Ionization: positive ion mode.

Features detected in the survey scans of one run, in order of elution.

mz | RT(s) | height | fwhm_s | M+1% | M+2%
139.021 | 756 | 2.0e0 | 5 | - | -
101.012 | 757 | 9.1e0 | 4 | - | -
124.959 | 757 | 8.1e0 | 4 | - | -
243.886 | 758 | 2.3e1 | 8 | - | -
125.968 | 758 | 1.2e1 | 7 | - | -
114.073 | 758 | 5.1e0 | 4 | - | -
153.002 | 758 | 4.1e0 | 2 | - | -
113.520 | 758 | 3.0e0 | 4 | - | -
116.975 | 759 | 4.7e0 | 3 | - | -
149.024 | 759 | 2.1e1 | 3 | - | -
151.990 | 759 | 6.4e0 | 6 | - | -
267.911 | 759 | 2.0e0 | 5 | - | -
115.967 | 760 | 2.9e1 | 11 | - | -
158.000 | 760 | 9.9e0 | 7 | - | -
101.010 | 760 | 9.1e0 | 4 | - | -
183.964 | 760 | 6.1e0 | 3 | - | -
270.873 | 760 | 3.0e0 | 5 | - | -
108.520 | 760 | 2.0e0 | 6 | - | -
100.009 | 761 | 1.5e1 | 6 | - | -
130.966 | 761 | 1.2e1 | 4 | - | -
408.362 | 761 | 6.1e0 | 4 | - | -
111.775 | 761 | 3.0e0 | 5 | - | -
140.999 | 761 | 2.5e1 | 4 | - | -
169.981 | 761 | 6.1e0 | 6 | - | -
260.883 | 761 | 6.1e0 | 5 | - | -
601.468 | 762 | 3.0e0 | 4 | - | -
111.893 | 762 | 3.0e0 | 9 | - | -
117.959 | 762 | 1.2e1 | 6 | - | -
124.963 | 762 | 9.1e0 | 7 | - | -
111.344 | 762 | 3.0e0 | 4 | - | -
469.385 | 763 | 4.1e0 | 4 | - | -
561.371 | 763 | 3.0e0 | 4 | - | -
101.506 | 763 | 1.1e1 | 7 | - | -
114.012 | 763 | 7.1e0 | 5 | - | -
358.818 | 763 | 2.0e0 | 5 | - | -
109.520 | 764 | 6.1e0 | 4 | - | -
556.438 | 764 | 6.1e0 | 5 | - | -
157.083 | 764 | 3.0e0 | 4 | - | -
111.980 | 765 | 1.0e1 | 3 | - | -
112.218 | 765 | 3.0e0 | 5 | - | -
137.967 | 765 | 1.3e1 | 5 | - | -
142.986 | 765 | 9.9e0 | 3 | - | -
146.981 | 765 | 4.1e0 | 5 | - | -
337.280 | 767 | 2.8e1 | 4 | - | -
127.969 | 767 | 4.1e0 | 4 | - | -
140.994 | 767 | 3.0e1 | 7 | - | -
149.994 | 767 | 5.1e0 | 6 | - | -
112.897 | 767 | 3.0e0 | 6 | - | -
517.373 | 768 | 4.1e0 | 5 | - | -
241.887 | 768 | 2.8e1 | 3 | - | -
112.967 | 768 | 1.5e1 | 3 | - | -
158.009 | 768 | 1.3e1 | 7 | - | -
109.017 | 768 | 4.1e0 | 14 | - | -
145.957 | 769 | 2.2e1 | 12 | - | -
140.954 | 769 | 1.2e1 | 8 | - | -
337.273 | 769 | 3.0e1 | 13 | - | -
169.967 | 769 | 6.1e0 | 4 | - | -
101.509 | 770 | 1.0e1 | 5 | - | -
182.187 | 770 | 6.1e0 | 3 | - | -
358.807 | 770 | 3.0e0 | 5 | - | -
223.988 | 770 | 2.0e1 | 6 | - | -
117.961 | 771 | 1.1e1 | 4 | - | -
111.974 | 771 | 7.1e0 | 5 | - | -
124.960 | 771 | 7.1e0 | 3 | - | -
108.970 | 771 | 6.1e0 | 6 | - | -
111.428 | 771 | 5.1e0 | 5 | - | -
154.970 | 771 | 2.7e1 | 2 | - | -
165.990 | 771 | 2.3e1 | 4 | - | -
147.946 | 771 | 5.1e0 | 5 | - | -
159.966 | 772 | 9.1e0 | 2 | - | -
110.524 | 772 | 3.4e0 | 4 | - | -
180.975 | 772 | 4.1e0 | 4 | - | -
102.127 | 773 | 1.3e1 | 6 | - | -
241.882 | 773 | 2.8e1 | 2 | - | -
223.995 | 773 | 2.0e1 | 8 | - | -
101.505 | 773 | 9.1e0 | 8 | - | -
363.314 | 774 | 1.0e1 | 6 | - | -
159.963 | 774 | 5.1e0 | 4 | - | -
415.299 | 774 | 4.1e0 | 4 | - | -
289.893 | 775 | 5.1e0 | 5 | - | -
115.965 | 776 | 2.5e1 | 15 | - | -
117.956 | 776 | 1.2e1 | 4 | - | -
167.986 | 776 | 4.1e0 | 4 | - | -
109.973 | 776 | 3.0e0 | 4 | - | -
640.164 | 776 | 2.0e0 | 9 | - | -
113.962 | 776 | 3.4e1 | 2 | - | -
109.514 | 776 | 4.1e0 | 6 | - | -
482.733 | 776 | 2.0e0 | 6 | - | -
113.013 | 777 | 2.9e1 | 4 | - | -
429.319 | 777 | 1.6e1 | 4 | - | -
137.965 | 778 | 1.6e1 | 5 | - | -
155.976 | 778 | 6.1e0 | 4 | - | -
140.957 | 778 | 1.7e1 | 5 | - | -
140.999 | 779 | 3.5e1 | 2 | - | -
112.961 | 779 | 1.2e1 | 6 | - | -
182.186 | 779 | 4.1e0 | 8 | - | -
145.952 | 779 | 2.5e1 | 7 | - | -
195.996 | 779 | 1.0e1 | 4 | - | -
110.521 | 779 | 7.1e0 | 5 | - | -
124.959 | 779 | 5.1e0 | 4 | - | -
